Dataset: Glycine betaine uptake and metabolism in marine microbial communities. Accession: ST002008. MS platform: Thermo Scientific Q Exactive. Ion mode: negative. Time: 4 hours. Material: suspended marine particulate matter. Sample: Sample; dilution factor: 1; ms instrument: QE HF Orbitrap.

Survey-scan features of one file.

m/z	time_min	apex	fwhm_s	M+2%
171.0668	4.29	5.6e5	7	-
130.0401	4.29	5.3e5	5	-
134.0350	4.29	5.0e5	6	-
81.0446	4.29	5.0e5	6	-
138.0663	4.29	4.6e5	8	-
173.0825	4.29	4.4e5	7	-
99.0189	4.29	3.6e5	5	-
228.0508	4.29	2.4e5	35	-
137.0346	4.29	2.0e5	16	-
560.8764	4.29	9.7e4	9	-
280.2647	4.30	9.5e4	7	-
334.8963	4.32	1.2e5	18	-
93.0334	4.33	3.1e5	65	-
92.0494	4.33	1.1e5	21	-
129.0911	4.35	1.3e5	25	-
112.9981	4.35	1.2e5	6	-
154.0865	4.35	9.7e4	7	-
184.0067	4.36	1.9e5	64	-
166.9566	4.36	1.3e5	13	-
311.1687	4.36	1.2e5	11	-
210.0590	4.38	3.1e5	24	-
141.0004	4.39	1.3e5	19	-
228.0542	4.41	2.1e5	11	-
283.6371	4.41	8.8e4	13	-
214.0796	4.43	2.3e5	9	-
146.0236	4.43	9.8e4	4	-
76.9688	4.44	1.5e5	22	-
138.0187	4.46	1.6e5	84	-
87.0075	4.46	1.1e5	28	-
112.9981	4.46	1.1e5	16	-
112.9845	4.46	9.8e4	8	-
194.9052	4.47	1.2e5	10	-
61.0268	4.55	2.9e5	13	-
68.0130	4.55	2.4e5	20	-
110.0348	4.55	2.2e5	12	-
111.0552	4.55	2.0e5	21	-
124.0506	4.55	1.4e5	6	-
96.0079	4.55	1.0e5	8	-
312.9015	4.55	8.8e4	8	-
162.0664	4.58	1.4e5	8	-
